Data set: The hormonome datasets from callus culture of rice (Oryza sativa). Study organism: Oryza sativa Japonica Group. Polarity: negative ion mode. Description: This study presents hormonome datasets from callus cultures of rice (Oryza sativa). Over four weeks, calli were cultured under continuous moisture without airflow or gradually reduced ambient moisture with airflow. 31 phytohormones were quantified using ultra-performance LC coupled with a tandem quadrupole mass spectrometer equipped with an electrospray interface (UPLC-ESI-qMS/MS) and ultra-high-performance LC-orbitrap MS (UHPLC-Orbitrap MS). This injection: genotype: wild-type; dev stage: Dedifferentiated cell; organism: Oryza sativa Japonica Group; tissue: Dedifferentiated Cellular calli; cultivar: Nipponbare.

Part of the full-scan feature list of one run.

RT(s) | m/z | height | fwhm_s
746 | 269.069 | 5.4e3 | 6
746 | 269.060 | 2.0e3 | 13
746 | 263.085 | 1.3e3 | 4
747 | 263.176 | 1.6e3 | 3
747 | 263.050 | 1.3e3 | 3
749 | 263.140 | 7.2e3 | 7
750 | 263.056 | 4.5e3 | 8
750 | 269.150 | 2.4e4 | 7
752 | 263.041 | 1.9e3 | 5
756 | 269.087 | 1.9e4 | 5
757 | 263.093 | 2.1e4 | 7
759 | 269.140 | 3.1e5 | 6
759 | 263.177 | 2.3e3 | 4
761 | 269.249 | 2.0e3 | 3
761 | 263.069 | 2.4e4 | 4
762 | 269.060 | 1.8e3 | 3
763 | 263.031 | 2.1e3 | 2
764 | 262.976 | 1.7e3 | 7
765 | 269.159 | 4.5e3 | 10
765 | 269.049 | 1.1e3 | 3
768 | 263.150 | 1.9e5 | 5
770 | 269.151 | 8.2e3 | 10
770 | 263.041 | 1.5e3 | 10
770 | 269.123 | 1.9e4 | 6
772 | 263.096 | 4.6e4 | 5
772 | 263.129 | 3.4e4 | 4
772 | 263.140 | 9.2e3 | 5
773 | 263.177 | 7.4e3 | 5
775 | 262.976 | 1.6e3 | 3
775 | 269.176 | 5.0e4 | 5
776 | 269.060 | 1.5e4 | 4
777 | 263.077 | 2.6e4 | 5
779 | 263.150 | 2.4e5 | 5
781 | 269.140 | 6.2e5 | 5
782 | 269.116 | 6.8e3 | 5
783 | 263.069 | 2.7e3 | 8
784 | 263.041 | 1.9e3 | 6
784 | 269.166 | 7.2e5 | 4
784 | 263.085 | 2.3e3 | 6
787 | 269.176 | 5.8e4 | 8
788 | 263.129 | 1.0e5 | 5
789 | 269.249 | 1.6e3 | 6
789 | 263.150 | 8.2e4 | 5
791 | 263.025 | 2.2e3 | 5
792 | 269.140 | 5.8e5 | 6
794 | 263.041 | 1.8e3 | 15
795 | 269.060 | 1.3e3 | 5
797 | 268.999 | 4.6e4 | 5
799 | 269.035 | 1.6e3 | 5
799 | 269.082 | 1.5e3 | 4
800 | 269.151 | 3.5e3 | 9
800 | 262.976 | 1.0e3 | 2
801 | 263.177 | 2.7e3 | 19
801 | 269.123 | 7.9e4 | 6
802 | 263.041 | 2.0e3 | 5
802 | 269.069 | 1.1e4 | 7
806 | 269.103 | 1.1e5 | 7
806 | 263.076 | 3.7e4 | 6
806 | 263.085 | 8.8e3 | 4
810 | 263.056 | 3.6e3 | 11
811 | 268.999 | 1.9e4 | 6
811 | 263.093 | 1.7e4 | 14
812 | 269.097 | 3.0e3 | 7
812 | 263.112 | 1.0e4 | 6
812 | 263.041 | 2.2e3 | 5
813 | 269.006 | 1.2e3 | 3
814 | 263.105 | 4.0e3 | 15
814 | 269.151 | 6.6e3 | 10
816 | 269.249 | 1.6e3 | 4
818 | 263.166 | 1.1e3 | 5
819 | 269.176 | 5.0e4 | 5
819 | 263.069 | 7.6e3 | 5
821 | 263.129 | 1.2e4 | 10
821 | 263.177 | 8.6e3 | 6
822 | 262.988 | 9.1e3 | 6
825 | 263.150 | 3.6e4 | 7
826 | 269.103 | 2.6e6 | 5
826 | 263.096 | 4.8e5 | 5
828 | 263.140 | 1.2e4 | 6
830 | 263.056 | 2.8e3 | 9
831 | 269.067 | 2.6e3 | 12
832 | 269.082 | 8.7e3 | 5
832 | 269.176 | 3.5e4 | 12
832 | 263.041 | 2.0e3 | 8
836 | 269.123 | 2.8e4 | 5
837 | 269.159 | 8.5e3 | 5
838 | 269.151 | 2.3e3 | 4
838 | 263.096 | 3.5e5 | 5
838 | 269.059 | 1.9e3 | 4
841 | 269.115 | 3.5e3 | 2
845 | 269.249 | 1.1e3 | 4
845 | 268.999 | 7.2e3 | 6
846 | 263.150 | 2.4e5 | 6
847 | 269.139 | 3.2e5 | 7
848 | 263.087 | 8.6e3 | 4
849 | 263.041 | 1.4e3 | 5
849 | 263.177 | 2.7e3 | 8
854 | 269.103 | 2.9e6 | 5
856 | 263.177 | 2.4e3 | 5
857 | 269.176 | 2.6e5 | 6
860 | 263.150 | 3.1e4 | 7
861 | 263.093 | 1.2e4 | 18
865 | 263.112 | 7.2e3 | 8
866 | 263.006 | 2.1e4 | 6
866 | 269.151 | 2.1e3 | 3
868 | 268.999 | 2.5e3 | 7
868 | 269.083 | 1.7e3 | 4
869 | 263.140 | 3.6e3 | 9
869 | 269.159 | 2.3e3 | 3
872 | 208.940 | 1.3e3 | 2
872 | 214.088 | 2.4e3 | 4
872 | 214.051 | 9.2e2 | 3
873 | 209.102 | 2.8e3 | 6
873 | 214.063 | 1.7e3 | 5
873 | 209.057 | 1.8e3 | 17
875 | 214.104 | 3.8e3 | 4
877 | 214.117 | 1.3e6 | 6
878 | 214.108 | 9.9e3 | 4
879 | 209.093 | 1.8e4 | 7
880 | 214.133 | 1.6e4 | 3
880 | 214.154 | 1.5e4 | 5
881 | 209.155 | 1.4e3 | 5
881 | 208.940 | 1.1e3 | 4
882 | 214.145 | 4.5e6 | 5
882 | 208.985 | 1.6e3 | 14
882 | 209.130 | 6.8e2 | 3
883 | 214.181 | 6.0e3 | 2
884 | 214.156 | 1.4e4 | 2
888 | 214.109 | 5.3e4 | 7
892 | 209.155 | 2.3e3 | 9
894 | 214.080 | 1.1e3 | 3
894 | 209.101 | 1.2e4 | 8
897 | 214.036 | 8.8e2 | 3
897 | 209.020 | 9.2e2 | 3
899 | 208.985 | 1.7e3 | 13
902 | 214.072 | 2.9e3 | 9
902 | 214.036 | 1.6e3 | 3
902 | 214.063 | 3.0e3 | 8
903 | 214.080 | 1.2e3 | 6
905 | 209.082 | 3.2e4 | 11
906 | 214.036 | 1.1e3 | 2
909 | 209.057 | 1.8e3 | 6
909 | 214.117 | 6.1e5 | 6
911 | 214.149 | 3.3e5 | 6
914 | 214.036 | 9.1e2 | 3
915 | 214.072 | 1.6e3 | 16
916 | 209.093 | 3.7e4 | 7
917 | 214.063 | 1.4e3 | 7
919 | 214.036 | 1.1e3 | 5
920 | 214.145 | 1.4e5 | 14
922 | 209.102 | 2.1e3 | 8
923 | 214.063 | 1.3e3 | 5
924 | 208.940 | 2.1e3 | 12
925 | 209.005 | 6.0e3 | 149
925 | 214.150 | 1.7e4 | 7
928 | 209.155 | 2.0e3 | 7
930 | 214.036 | 1.2e3 | 5
931 | 209.013 | 1.4e3 | 3
932 | 214.091 | 2.6e4 | 7
934 | 209.020 | 8.6e2 | 3
937 | 214.003 | 2.0e3 | 41
939 | 214.154 | 1.9e3 | 2
940 | 208.985 | 1.4e3 | 17
940 | 209.021 | 1.0e3 | 3
941 | 214.072 | 1.7e3 | 13
942 | 214.080 | 9.3e2 | 2
945 | 209.057 | 1.5e3 | 16
945 | 214.081 | 1.6e3 | 8
946 | 209.067 | 1.2e4 | 149
948 | 214.063 | 1.7e3 | 27
951 | 214.036 | 9.1e2 | 8
952 | 214.072 | 1.6e3 | 12
954 | 214.003 | 1.9e3 | 5
955 | 209.102 | 7.1e4 | 7
956 | 214.153 | 1.5e3 | 2
958 | 214.153 | 1.6e3 | 4
962 | 214.080 | 1.0e3 | 6
964 | 209.155 | 1.5e3 | 9
966 | 208.985 | 1.6e3 | 31
967 | 214.109 | 7.4e3 | 38
968 | 214.072 | 1.8e3 | 4
968 | 209.082 | 2.9e5 | 6
968 | 209.101 | 1.0e5 | 7
971 | 214.072 | 1.5e3 | 10
971 | 214.036 | 1.4e3 | 4
972 | 214.063 | 1.6e3 | 14
974 | 214.036 | 1.2e3 | 4
975 | 209.155 | 2.0e3 | 10
978 | 214.153 | 2.7e3 | 12
979 | 209.013 | 9.5e2 | 5
980 | 214.088 | 2.1e3 | 11
984 | 214.003 | 1.9e3 | 7
985 | 209.155 | 1.6e3 | 9
988 | 209.119 | 4.0e4 | 8
988 | 214.145 | 2.1e5 | 8
992 | 214.080 | 9.6e2 | 7
996 | 214.117 | 1.5e4 | 9
998 | 214.063 | 1.6e3 | 10
1000 | 209.057 | 2.0e3 | 28
1001 | 209.101 | 4.6e3 | 8
